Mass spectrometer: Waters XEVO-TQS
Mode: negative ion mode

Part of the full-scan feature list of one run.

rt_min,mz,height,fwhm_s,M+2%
10.78,297.050,1.6e6,24,-
10.78,296.794,1.4e6,13,-
10.78,480.579,1.4e6,21,-
10.82,632.284,2.7e6,82,-
10.82,199.165,2.5e6,34,-
10.82,311.326,2.4e6,16,-
10.82,453.630,1.7e6,26,-
10.82,140.521,1.4e6,32,-
10.87,452.542,2.7e6,47,-
10.87,632.028,2.5e6,55,-
10.87,480.067,2.3e6,58,-
10.87,338.853,2.3e6,29,-
10.87,136.104,2.2e6,66,-
10.87,480.451,2.1e6,21,-
10.87,179.575,2.1e6,50,-
10.87,338.725,1.6e6,87,-
10.91,451.582,4.0e6,58,-
10.91,269.074,2.9e6,69,-
10.91,576.276,2.9e6,53,-
10.91,135.911,2.6e6,50,-
10.91,269.138,1.5e6,26,-
10.91,480.387,1.5e6,37,-
10.95,632.412,2.5e6,26,-
10.95,452.350,2.4e6,105,-
10.95,116.512,2.2e6,21,-
10.95,296.922,1.8e6,32,-
11.00,449.597,5.9e6,53,-
11.00,451.454,4.0e6,145,-
11.00,451.646,3.8e6,45,-
11.00,452.286,3.2e6,29,-
11.00,479.747,2.9e6,61,-
11.00,253.454,2.6e6,50,-
11.00,310.557,2.4e6,21,-
11.00,452.414,2.3e6,26,-
11.00,179.639,2.2e6,87,-
11.00,632.220,2.1e6,76,-
11.00,179.703,2.0e6,18,-
11.00,241.034,1.5e6,55,-
11.04,478.467,9.0e6,126,-
11.04,253.390,2.6e6,37,-
11.04,253.069,2.5e6,116,-
11.04,498.503,2.3e6,53,-
11.04,603.864,1.8e6,18,-
11.09,478.595,9.6e6,63,-
11.09,480.259,3.6e6,42,-
11.09,498.887,3.3e6,53,-
11.09,284.374,3.1e6,34,-
11.09,136.168,2.0e6,55,-
11.09,226.758,1.4e6,24,-
11.13,292.697,2.5e6,32,-
11.13,117.281,2.0e6,74,-
11.13,339.429,2.0e6,42,-
11.13,267.154,1.9e6,11,-
11.13,227.142,1.6e6,34,-
11.17,449.661,6.6e6,148,-
11.17,480.323,2.4e6,71,-
11.17,310.749,2.4e6,18,-
11.17,293.273,1.9e6,24,-
11.17,477.571,1.8e6,16,-
11.17,422.136,1.4e6,26,-
11.22,180.087,3.3e6,71,-
11.22,284.438,2.5e6,47,-
11.22,267.218,2.3e6,16,-
11.22,265.425,2.2e6,40,-
11.22,451.966,2.2e6,76,-
11.22,265.489,2.0e6,40,-
11.22,241.098,1.9e6,40,-
11.22,280.853,1.4e6,11,-
11.26,253.261,2.2e6,76,-
11.26,576.212,2.1e6,82,-
11.30,576.084,2.8e6,45,-
11.30,499.143,2.5e6,26,-
11.30,452.094,2.3e6,45,-
11.30,352.936,1.8e6,24,-
11.30,297.114,1.7e6,24,-
11.35,265.105,4.5e6,82,-
11.35,264.721,3.5e6,92,-
11.35,311.326,2.6e6,26,-
11.35,135.719,2.5e6,55,-
11.35,268.882,2.4e6,66,-
11.35,198.845,2.1e6,29,-
11.39,396.850,2.9e6,29,-
11.39,180.343,2.7e6,21,-
11.39,398.835,2.5e6,71,-
11.39,439.291,1.8e6,16,-
11.39,575.892,1.7e6,21,-
11.44,293.145,2.8e6,53,-
11.44,325.537,2.5e6,55,-
11.44,227.078,2.4e6,55,-
11.44,479.939,2.1e6,95,-
11.44,480.195,2.0e6,92,-
11.48,136.104,3.5e6,66,-
11.48,179.831,3.1e6,90,-
11.48,141.097,2.9e6,53,-
11.48,498.951,2.5e6,24,-
11.48,479.811,2.5e6,50,-
11.48,632.476,2.4e6,76,-
11.48,339.365,2.3e6,66,-
11.48,292.761,2.2e6,13,-
11.48,453.758,1.5e6,11,-
11.52,94.744,1.1e7,119,-
11.52,452.158,2.2e6,103,-
11.52,293.081,2.2e6,116,-
11.52,140.713,2.2e6,97,-
11.52,179.703,1.8e6,16,-
11.52,681.122,1.6e6,21,-
11.52,292.633,1.6e6,29,-
11.57,156.655,4.1e6,24,-
11.57,253.005,3.0e6,63,-
11.57,632.348,2.7e6,100,-
11.57,397.426,2.5e6,24,-
11.57,575.956,2.3e6,53,-
11.57,179.575,2.3e6,21,-
11.57,451.966,2.2e6,18,-
11.57,156.527,2.0e6,37,-
11.57,296.666,1.7e6,40,-
11.57,179.639,1.4e6,21,-
11.61,252.941,2.5e6,40,-
11.61,632.412,2.4e6,16,-
11.61,240.842,1.5e6,21,-
11.66,94.616,1.0e7,113,-
11.66,94.552,8.6e6,121,-
11.66,421.432,3.9e6,116,-
11.66,154.414,3.0e6,21,-
11.66,339.109,2.5e6,58,-
11.70,265.297,4.2e6,79,-
11.70,421.111,3.5e6,113,-
11.70,421.496,2.7e6,58,-
11.70,398.963,2.6e6,24,-
11.70,425.016,2.5e6,40,-
11.70,135.527,2.4e6,24,-
11.70,227.014,2.4e6,42,-
11.70,420.599,2.1e6,90,-
11.74,77.137,8.6e6,47,-
11.74,311.005,4.3e6,84,-
11.74,264.785,3.9e6,142,-
11.74,310.749,3.9e6,53,-
11.74,310.877,3.7e6,161,-
11.74,284.310,3.2e6,40,-
11.74,199.037,3.1e6,103,-
11.74,398.899,2.5e6,32,-
11.74,253.197,2.3e6,108,-
11.74,480.131,2.2e6,58,-
11.74,421.944,2.1e6,26,-
11.74,268.690,1.9e6,16,-
11.74,266.833,1.8e6,21,-
11.74,452.542,1.7e6,34,-
11.79,95.128,1.1e7,97,-
11.79,94.424,4.6e6,26,-
11.79,311.262,4.3e6,92,-
11.79,311.390,3.0e6,134,-
11.79,176.950,2.5e6,18,-
11.79,256.911,2.3e6,13,-
11.79,177.142,2.2e6,18,-
11.79,480.387,1.9e6,18,-
11.83,76.497,4.9e6,69,-
11.83,265.169,4.4e6,103,-
11.83,498.503,2.9e6,16,-
11.83,135.591,2.5e6,74,-
11.83,216.899,2.0e6,21,-
11.83,232.647,1.8e6,29,-
11.88,95.192,1.0e7,134,-
11.88,76.817,8.0e6,45,-
11.88,76.561,7.1e6,58,-
11.88,76.753,7.0e6,71,-
11.88,76.689,7.0e6,100,-
11.88,77.201,6.5e6,40,-
11.88,76.433,4.5e6,29,-
11.88,135.911,4.1e6,137,-
11.88,196.604,4.0e6,63,-
11.88,284.438,3.6e6,69,-
11.88,136.232,3.1e6,16,-
11.88,196.476,2.9e6,84,-
11.88,453.694,2.7e6,21,-
11.88,293.401,2.6e6,29,-
11.88,180.279,2.5e6,24,-
11.92,76.945,7.7e6,24,-
11.92,77.009,7.4e6,100,-
11.92,77.073,7.4e6,90,-
11.92,76.625,7.2e6,37,-
11.92,157.039,4.8e6,134,-
11.92,255.694,4.2e6,95,-
11.92,95.320,4.0e6,116,-
11.92,420.983,3.7e6,113,-
11.92,398.771,3.0e6,24,-
11.92,119.329,2.9e6,142,-
11.92,179.767,2.7e6,111,-
11.92,396.850,2.6e6,50,-
11.92,242.250,2.4e6,42,-
11.96,264.849,4.4e6,137,-
11.96,421.047,3.8e6,158,-
11.96,339.301,3.5e6,111,-
11.96,421.368,3.2e6,45,-
11.96,339.429,2.9e6,113,-
11.96,232.839,2.6e6,42,-
11.96,498.759,2.4e6,61,-
11.96,284.566,2.4e6,47,-
11.96,498.951,2.4e6,18,-
11.96,221.124,2.2e6,18,-
11.96,281.045,2.1e6,45,-
